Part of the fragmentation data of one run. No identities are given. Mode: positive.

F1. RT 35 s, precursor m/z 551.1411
{453.1677 = 100; 551.1396 = 13}

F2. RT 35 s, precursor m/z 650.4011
{119.0868 = 8; 135.0801 = 3; 203.1472 = 3; 219.1736 = 55; 236.1413 = 5; 236.1716 = 3; 236.1937 = 3; 281.1397 = 4; 299.1370 = 3; 415.2117 = 44; 432.2386 = 14; 437.1909 = 10; 438.1750 = 2; 453.1525 = 3; 453.1744 = 4; 454.1702 = 8; 454.1911 = 3; 650.4024 = 100}

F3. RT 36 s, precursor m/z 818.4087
{119.0859 = 10; 281.1380 = 5; 387.1803 = 25; 404.2085 = 15; 415.2121 = 100; 432.2383 = 53; 818.4074 = 27}

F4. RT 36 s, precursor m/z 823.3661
{409.1613 = 20; 437.1928 = 100; 453.1676 = 6; 823.3658 = 36}

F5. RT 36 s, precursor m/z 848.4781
{119.0858 = 16; 120.0895 = 6; 135.0804 = 4; 281.1383 = 6; 282.1411 = 5; 415.2114 = 72; 416.2152 = 100; 417.2185 = 68; 432.2377 = 38; 433.2416 = 52; 434.2445 = 38}

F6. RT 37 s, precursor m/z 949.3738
{453.1667 = 100; 475.1515 = 3; 535.1675 = 32; 867.3644 = 5; 889.3495 = 10; 949.3737 = 35}

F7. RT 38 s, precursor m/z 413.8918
{69.0394 = 4; 88.1136 = 100; 91.0554 = 4; 100.1093 = 9; 100.1167 = 3; 102.1302 = 8; 105.0731 = 5; 111.0424 = 5; 119.0850 = 39; 120.0870 = 4; 134.0671 = 6; 177.0891 = 12; 177.1113 = 3; 223.0465 = 8; 262.1163 = 6; 263.1135 = 4; 263.1275 = 31; 279.1345 = 4; 354.0200 = 28; 361.2707 = 16; 379.2009 = 7; 397.0657 = 13; 397.2014 = 15; 397.3076 = 13; 405.2878 = 8}

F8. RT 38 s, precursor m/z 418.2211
{88.1144 = 1; 119.0862 = 39; 120.0894 = 36; 121.0929 = 11; 122.0934 = 2; 133.0635 = 1; 135.0806 = 4; 136.0833 = 4; 137.0886 = 1; 283.1443 = 2; 284.1484 = 2; 418.2176 = 100}

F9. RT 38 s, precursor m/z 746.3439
{119.0857 = 12; 135.0809 = 3; 281.1401 = 6; 415.2111 = 100; 432.2377 = 52; 746.3454 = 7}

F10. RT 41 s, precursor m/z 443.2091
{88.1134 = 3; 115.0573 = 4; 119.0855 = 63; 133.0634 = 6; 134.0913 = 2; 135.0808 = 4; 149.0998 = 2; 249.1097 = 6; 309.1411 = 2; 323.1845 = 2; 362.2985 = 2; 408.3191 = 3; 425.2032 = 5; 426.3122 = 7; 443.2068 = 100}

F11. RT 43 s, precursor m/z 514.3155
{83.0874 = 2; 100.1136 = 28; 119.0863 = 12; 135.0807 = 2; 281.1398 = 2; 415.2121 = 23; 454.1647 = 2; 512.6746 = 1; 514.3156 = 100}

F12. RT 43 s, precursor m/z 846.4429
{119.0861 = 12; 135.0809 = 5; 281.1389 = 12; 295.1184 = 3; 397.2010 = 4; 415.2102 = 100; 432.2373 = 39; 846.4396 = 14}

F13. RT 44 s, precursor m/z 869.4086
{453.1673 = 43; 454.1713 = 63; 455.1685 = 100}

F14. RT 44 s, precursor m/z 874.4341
{119.0859 = 16; 281.1377 = 4; 415.2115 = 64; 432.2402 = 19; 443.2059 = 100; 454.1682 = 4; 459.1768 = 12; 460.1770 = 10; 460.2357 = 57; 460.2657 = 73; 874.4340 = 42}

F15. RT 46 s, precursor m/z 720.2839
{129.0708 = 3; 158.9762 = 8; 275.0389 = 67; 306.0806 = 90; 306.2555 = 5; 415.2128 = 4; 437.2005 = 4; 453.1575 = 4; 720.2838 = 100}

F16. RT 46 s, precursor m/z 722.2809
{160.9733 = 6; 230.2468 = 9; 275.0410 = 4; 276.0447 = 5; 277.0370 = 52; 306.0765 = 5; 306.0924 = 3; 307.0833 = 10; 308.0784 = 88; 308.2570 = 5; 415.2149 = 5; 437.1895 = 8; 438.1962 = 8; 453.1670 = 7; 454.1713 = 3; 722.2844 = 100}

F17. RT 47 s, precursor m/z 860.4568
{119.0863 = 6; 133.1012 = 4; 281.1404 = 4; 295.1539 = 3; 415.2120 = 17; 429.2281 = 100; 432.2371 = 7; 446.2523 = 65; 860.4555 = 31}

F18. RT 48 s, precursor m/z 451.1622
{83.0511 = 1; 98.9853 = 1; 117.0100 = 1; 147.0211 = 2; 165.0322 = 2; 175.0152 = 6; 181.0271 = 1; 227.0450 = 2; 231.0827 = 1; 275.0703 = 3; 313.1144 = 1; 321.0277 = 3; 331.1305 = 24; 339.0346 = 3; 369.1774 = 1; 377.0899 = 8; 387.1944 = 9; 391.1654 = 2; 395.1023 = 25; 433.1572 = 10; 434.1578 = 1; 434.1865 = 1; 451.1641 = 100}

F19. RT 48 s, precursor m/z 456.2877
{59.0641 = 5; 88.1141 = 42; 133.0875 = 2; 275.2307 = 2; 327.1953 = 1; 375.3302 = 4; 385.3140 = 3; 397.2068 = 1; 403.3225 = 7; 421.3079 = 2; 421.3372 = 4; 439.3347 = 16; 456.2825 = 100}

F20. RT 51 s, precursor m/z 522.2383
{260.9915 = 5; 337.0239 = 10; 393.0860 = 41; 437.1955 = 5; 449.1496 = 100; 505.2177 = 11; 522.2395 = 22}

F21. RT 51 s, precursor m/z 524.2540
{331.1314 = 13; 377.0926 = 6; 387.1929 = 8; 395.1028 = 19; 433.1530 = 9; 451.1643 = 100; 507.2263 = 8; 524.2543 = 15}

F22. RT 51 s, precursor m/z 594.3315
{88.1137 = 12; 102.1285 = 1; 451.1636 = 1; 538.2687 = 12; 594.3299 = 100}

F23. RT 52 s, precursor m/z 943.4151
{437.1922 = 25; 473.1449 = 66; 529.2072 = 100; 943.4074 = 65}

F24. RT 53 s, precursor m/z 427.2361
{59.0630 = 22; 89.0621 = 1; 101.1204 = 1; 103.1329 = 1; 119.0870 = 6; 119.0983 = 1; 133.0621 = 1; 133.0831 = 1; 133.0931 = 3; 141.1308 = 1; 159.0807 = 1; 185.1595 = 1; 215.0374 = 1; 215.2010 = 4; 216.2012 = 2; 262.9869 = 1; 283.1816 = 6; 284.1830 = 3; 340.2654 = 2; 373.3242 = 1; 391.3182 = 3; 392.3053 = 1; 409.2834 = 1; 409.3748 = 1; 410.1533 = 2; 410.3069 = 7; 410.3212 = 11; 427.2344 = 100}

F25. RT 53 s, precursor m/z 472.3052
{88.0793 = 4; 88.1138 = 55; 102.1290 = 2; 119.0832 = 3; 133.0653 = 3; 133.0811 = 2; 295.2314 = 2; 303.1575 = 4; 352.1838 = 2; 412.2082 = 2; 419.3541 = 4; 437.2365 = 2; 454.2717 = 2; 455.2183 = 2; 455.3011 = 2; 455.3508 = 4; 472.3050 = 100}

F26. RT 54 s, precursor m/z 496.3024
{83.0878 = 1; 100.1135 = 15; 119.0854 = 3; 197.1918 = 1; 263.1286 = 2; 283.1807 = 1; 303.1142 = 1; 397.2044 = 3; 436.1515 = 2; 436.1732 = 1; 437.1898 = 3; 437.2092 = 1; 438.1940 = 2; 479.2245 = 1; 479.3552 = 1; 479.3989 = 1; 496.3069 = 100}

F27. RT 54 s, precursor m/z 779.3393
{365.1372 = 63; 436.1524 = 3; 437.1912 = 100; 779.3350 = 24}

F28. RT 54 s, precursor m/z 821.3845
{407.1845 = 95; 423.1590 = 4; 437.1947 = 100; 453.1694 = 16; 479.2405 = 4; 821.3893 = 50}

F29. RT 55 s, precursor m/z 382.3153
{88.1151 = 11; 89.0614 = 9; 100.1131 = 3; 119.0856 = 4; 133.0854 = 14; 150.0894 = 3; 151.0989 = 3; 177.1129 = 4; 232.1270 = 4; 239.1485 = 29; 295.2139 = 4; 322.1391 = 14; 347.2613 = 5; 364.2679 = 3; 365.2906 = 100; 382.3139 = 72}

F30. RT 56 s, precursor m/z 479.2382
{88.1149 = 1; 419.1812 = 28; 434.1746 = 1; 435.2604 = 1; 462.2227 = 2; 479.2400 = 100}

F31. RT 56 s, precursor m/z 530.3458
{74.0984 = 5; 88.1127 = 16; 119.0856 = 1; 261.1116 = 1; 327.1971 = 1; 409.1830 = 1; 410.1734 = 4; 473.1497 = 7; 474.1487 = 35; 477.4015 = 1; 495.3986 = 2; 513.2406 = 1; 513.4016 = 1; 530.3467 = 100}

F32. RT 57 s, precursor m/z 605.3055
{88.1156 = 6; 101.1074 = 15; 177.1289 = 35; 178.1310 = 14; 191.1588 = 10; 207.0997 = 38; 208.1035 = 20; 263.1634 = 58; 264.1691 = 43; 335.1111 = 10; 335.1370 = 9; 391.1720 = 10; 421.2016 = 7; 475.2400 = 7; 476.2383 = 38; 485.0654 = 7; 485.0965 = 7; 489.1094 = 100; 501.1841 = 7; 518.3300 = 28; 523.2628 = 16; 532.3215 = 9; 545.1434 = 8; 545.2407 = 21; 545.3144 = 18; 549.1349 = 38; 551.9894 = 8; 573.3441 = 27}

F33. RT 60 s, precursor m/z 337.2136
{59.0625 = 5; 84.0824 = 1; 105.0737 = 1; 119.0876 = 2; 129.0675 = 2; 131.0842 = 1; 133.0659 = 13; 143.0810 = 1; 144.0919 = 1; 159.1172 = 5; 169.1050 = 1; 172.0942 = 1; 182.1101 = 1; 187.1086 = 6; 194.1016 = 1; 195.1028 = 1; 211.1510 = 1; 214.9467 = 1; 216.9542 = 3; 236.1287 = 1; 236.1786 = 1; 254.1422 = 1; 254.1535 = 2; 277.1523 = 1; 279.0945 = 2; 319.1833 = 1; 319.2697 = 3; 337.2144 = 100}

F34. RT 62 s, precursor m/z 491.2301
{59.0630 = 6; 59.0721 = 1; 100.1114 = 1; 177.0977 = 4; 340.1801 = 3; 371.2219 = 4; 387.2570 = 1; 427.3555 = 6; 431.0852 = 5; 431.2346 = 5; 431.2845 = 5; 432.2162 = 11; 455.2810 = 5; 455.3527 = 2; 473.3360 = 5; 473.3676 = 17; 491.2345 = 100}

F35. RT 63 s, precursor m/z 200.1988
{54.9880 = 7; 98.9764 = 100; 140.0027 = 16; 158.9959 = 7; 159.0327 = 12; 200.2009 = 53}

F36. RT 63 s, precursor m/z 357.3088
{59.0636 = 99; 88.1131 = 21; 89.1164 = 6; 95.0826 = 16; 102.1304 = 8; 119.0882 = 14; 129.0640 = 24; 130.0718 = 22; 146.1038 = 5; 171.1145 = 9; 190.1282 = 19; 227.0397 = 4; 227.0510 = 8; 227.1322 = 6; 228.0486 = 27; 255.9638 = 4; 256.1625 = 15; 270.1762 = 4; 283.1049 = 14; 284.1141 = 79; 297.2025 = 5; 339.2259 = 5; 339.2687 = 7; 340.1767 = 100; 340.2144 = 12; 340.2330 = 7; 340.2540 = 7; 357.3131 = 80}

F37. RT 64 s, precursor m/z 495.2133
{104.1071 = 5; 125.0022 = 3; 184.0741 = 33; 185.0768 = 9; 418.2370 = 1; 435.1585 = 5; 441.3484 = 1; 477.3178 = 14; 495.2145 = 100}

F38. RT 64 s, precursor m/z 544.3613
{88.1132 = 36; 184.0735 = 100; 457.2883 = 10; 526.3326 = 8}

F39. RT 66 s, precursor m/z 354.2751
{88.1136 = 100; 103.0761 = 3; 133.0673 = 5; 252.1637 = 6; 271.1581 = 6; 319.2586 = 5; 337.1933 = 4; 337.2318 = 5; 337.2668 = 4; 354.2788 = 71}

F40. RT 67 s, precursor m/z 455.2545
{59.0635 = 62; 177.1420 = 2; 239.1398 = 2; 419.3597 = 4; 437.3452 = 3; 455.2543 = 100}

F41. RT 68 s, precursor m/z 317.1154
{69.0738 = 1; 81.0693 = 2; 95.0880 = 1; 97.1027 = 2; 98.9775 = 1; 121.1033 = 1; 123.1171 = 1; 124.1247 = 1; 136.9299 = 1; 138.0984 = 1; 152.1139 = 1; 155.1408 = 1; 156.1422 = 1; 162.1297 = 1; 170.1574 = 1; 196.9548 = 1; 208.1846 = 2; 234.0749 = 1; 236.2501 = 1; 246.2267 = 7; 254.2524 = 1; 256.9641 = 10; 256.9815 = 1; 264.2406 = 8; 282.2510 = 26; 299.2580 = 1; 300.2649 = 17; 317.1161 = 100}

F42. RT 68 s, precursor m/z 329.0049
{88.1199 = 7; 98.9854 = 100; 102.1336 = 9; 120.0933 = 3; 174.9926 = 32; 176.9858 = 12; 250.9963 = 3; 252.9930 = 30; 268.2628 = 51; 268.9789 = 5; 294.2478 = 12; 311.2530 = 17; 312.2303 = 11; 329.0078 = 88}

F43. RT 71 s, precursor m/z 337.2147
{59.0638 = 64; 84.0818 = 4; 98.9746 = 3; 117.0693 = 3; 119.0850 = 3; 133.0643 = 10; 133.0716 = 2; 145.1039 = 2; 155.0770 = 3; 159.1143 = 6; 187.1119 = 6; 216.9481 = 3; 236.1004 = 4; 236.1419 = 10; 254.1478 = 7; 254.1691 = 4; 279.0853 = 5; 279.0988 = 4; 301.1643 = 8; 319.1454 = 4; 319.2054 = 6; 319.2684 = 3; 337.2143 = 100}

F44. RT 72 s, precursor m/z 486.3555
{88.1131 = 48; 133.0649 = 2; 159.1129 = 2; 337.1541 = 1; 391.3579 = 3; 397.3259 = 4; 399.2495 = 4; 405.3555 = 3; 405.3714 = 5; 415.3595 = 7; 433.3685 = 16; 451.3734 = 10; 469.2649 = 2; 469.3629 = 5; 469.3909 = 5; 486.3520 = 100}

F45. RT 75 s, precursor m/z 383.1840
{59.0639 = 15; 88.1143 = 10; 107.0470 = 4; 119.0803 = 5; 129.0639 = 4; 131.0860 = 3; 133.0652 = 100; 143.0840 = 5; 151.0755 = 8; 159.0820 = 5; 159.1168 = 11; 173.1341 = 8; 187.1111 = 7; 201.0932 = 10; 208.1754 = 10; 231.1047 = 50; 233.1188 = 27; 249.1149 = 58; 296.2019 = 8; 301.1374 = 12; 324.1867 = 8; 325.2861 = 11; 325.3096 = 5; 347.3009 = 10; 365.3079 = 5; 366.1676 = 8; 366.3243 = 7; 383.1854 = 23}

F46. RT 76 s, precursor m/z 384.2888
{59.0641 = 3; 88.1134 = 100; 102.1276 = 4; 133.0626 = 10; 134.0758 = 3; 250.1104 = 7; 255.1229 = 5; 297.1882 = 4; 297.2376 = 6; 326.2841 = 6; 367.2665 = 3; 367.2869 = 9; 367.3245 = 5; 384.2897 = 62}

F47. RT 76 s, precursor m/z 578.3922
{184.0738 = 12; 502.3281 = 7; 520.3408 = 100; 578.3950 = 19}

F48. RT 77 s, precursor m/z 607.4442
{184.0734 = 10; 502.3350 = 5; 520.3420 = 100; 607.4530 = 6}

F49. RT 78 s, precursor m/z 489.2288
{59.0629 = 30; 119.0860 = 7; 120.0900 = 2; 133.0637 = 6; 134.0720 = 1; 135.0849 = 2; 136.0825 = 1; 219.1762 = 1; 249.1078 = 3; 250.1145 = 5; 309.1643 = 1; 415.1959 = 1; 416.1893 = 2; 416.2144 = 8; 418.3678 = 4; 431.1817 = 3; 454.4080 = 1; 472.2780 = 12; 487.6570 = 1; 489.2298 = 100}

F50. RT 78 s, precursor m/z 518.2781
{86.1013 = 3; 88.1128 = 67; 146.9812 = 20; 313.2719 = 37; 421.3417 = 3; 438.3783 = 4; 459.2485 = 100; 487.7695 = 4; 500.3714 = 9}

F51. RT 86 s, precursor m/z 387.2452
{267.1630 = 100; 285.1776 = 3; 327.1873 = 23; 327.2277 = 3; 370.2132 = 4; 387.2473 = 11}

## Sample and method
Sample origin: Homo sapiens
Treatment: peak exercise
Method: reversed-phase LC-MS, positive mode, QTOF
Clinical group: healthy control
Material: plasma
Title: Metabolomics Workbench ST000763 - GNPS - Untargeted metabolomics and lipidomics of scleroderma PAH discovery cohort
